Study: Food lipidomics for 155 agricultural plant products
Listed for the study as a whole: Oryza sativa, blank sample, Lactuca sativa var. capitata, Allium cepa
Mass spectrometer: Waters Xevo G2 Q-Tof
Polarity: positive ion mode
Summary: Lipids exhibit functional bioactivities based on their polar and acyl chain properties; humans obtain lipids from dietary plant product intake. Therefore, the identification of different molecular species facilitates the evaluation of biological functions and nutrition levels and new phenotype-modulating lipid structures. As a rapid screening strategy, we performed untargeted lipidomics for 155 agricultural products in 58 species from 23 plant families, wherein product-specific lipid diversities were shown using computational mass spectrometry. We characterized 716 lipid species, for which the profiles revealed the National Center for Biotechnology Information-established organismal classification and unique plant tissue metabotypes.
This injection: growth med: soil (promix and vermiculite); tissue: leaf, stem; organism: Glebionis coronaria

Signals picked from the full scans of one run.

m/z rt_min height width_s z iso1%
746.599 7.58 3.1e2 6 - -
445.379 7.59 1.4e3 10 - -
667.634 7.59 1.3e3 6 - -
149.931 7.59 1.3e3 19 - -
188.958 7.59 1.2e3 18 - -
190.959 7.59 1.1e3 11 - -
664.664 7.59 7.9e2 10 - -
544.505 7.59 4.5e2 9 - -
338.341 7.59 3.3e2 9 - -
203.180 7.61 1.4e3 8 - -
1180.788 7.61 1.3e3 9 - -
780.554 7.61 8.3e2 8 - -
782.579 7.61 7.5e2 18 - -
391.342 7.61 7.5e2 6 - -
429.364 7.61 6.5e2 6 - -
589.598 7.61 6.2e2 6 - -
629.629 7.61 6.2e2 15 - -
625.411 7.61 5.7e2 10 - -
760.588 7.61 5.7e2 6 - -
644.446 7.61 5.4e2 3 - -
335.270 7.61 4.9e2 9 - -
673.476 7.61 4.8e2 8 - -
697.474 7.61 4.1e2 12 - -
1451.996 7.61 3.7e2 7 - -
668.653 7.61 3.5e2 3 - -
190.954 7.62 1.0e3 6 - -
764.639 7.62 9.1e2 10 1 59
1464.992 7.62 7.8e2 13 - -
706.674 7.62 7.2e2 5 - -
889.551 7.62 7.0e2 8 2 152
715.509 7.62 7.0e2 32 - -
171.147 7.62 6.7e2 3 - -
643.436 7.62 5.8e2 11 - -
335.276 7.62 4.8e2 14 - -
457.385 7.62 4.5e2 7 - -
521.530 7.63 8.6e2 15 - -
269.229 7.63 6.8e2 7 - -
688.495 7.63 5.4e2 19 - -
137.132 7.63 4.3e2 7 - -
655.624 7.63 3.8e2 9 - -
1054.281 7.65 6.5e2 6 - -
125.108 7.65 3.5e2 5 - -
111.091 7.65 3.1e2 14 - -
938.791 7.67 1.0e3 7 - -
764.626 7.67 1.0e3 8 - -
1010.822 7.67 8.2e2 8 - -
1055.306 7.67 6.8e2 8 - -
911.781 7.67 5.5e2 5 - -
1008.819 7.67 5.2e2 8 - -
895.521 7.67 3.0e2 8 - -
822.802 7.67 3.0e2 17 - -
899.720 7.69 1.3e3 8 - -
964.809 7.69 1.3e3 6 - -
965.799 7.69 8.2e2 7 - -
1011.840 7.69 6.0e2 6 - -
712.476 7.69 5.6e2 11 - -
1464.969 7.69 4.0e2 11 - -
551.417 7.72 4.6e2 5 - -
747.605 7.72 3.9e2 14 - -
183.146 7.72 3.2e2 11 - -
1024.844 7.73 6.0e2 7 1 69
837.109 7.73 4.5e2 5 - -
895.559 7.73 4.0e2 24 - -
241.197 7.75 4.6e2 10 - -
582.421 7.76 6.7e2 5 - -
931.823 7.76 4.8e2 9 - -
149.022 7.78 6.3e2 15 - -
930.783 7.78 5.3e2 4 - -
882.755 7.79 9.8e2 9 - -
1465.982 7.79 5.0e2 10 - -
271.237 7.79 4.1e2 7 - -
695.463 7.79 3.8e2 8 - -
760.569 7.79 3.7e2 15 - -
391.279 7.81 1.0e3 10 - -
883.738 7.81 5.9e2 4 - -
259.237 7.81 3.0e2 9 - -
890.035 7.83 1.2e3 8 - -
768.535 7.83 1.0e3 6 - -
191.182 7.83 8.3e2 6 - -
712.488 7.83 7.8e2 15 - -
889.538 7.83 6.7e2 20 - -
463.351 7.83 5.1e2 6 - -
789.592 7.83 4.4e2 7 - -
575.503 7.83 3.7e2 9 - -
118.085 7.83 3.6e2 15 - -
203.176 7.83 3.3e2 7 - -
170.129 7.86 1.0e3 13 - -
781.661 7.86 5.8e2 7 - -
780.559 7.86 5.0e2 9 - -
149.134 7.86 3.9e2 6 - -
891.529 7.86 3.5e2 12 - -
409.381 7.89 1.1e3 20 - -
894.552 7.89 4.6e2 13 - -
913.762 7.92 1.4e3 8 - -
690.496 7.92 9.8e2 13 1 48
1136.936 7.92 8.1e2 9 1 58
695.453 7.92 5.4e2 9 - -
941.789 7.94 7.4e2 5 - -
884.774 7.94 5.6e2 9 - -
778.529 7.94 4.6e2 12 - -
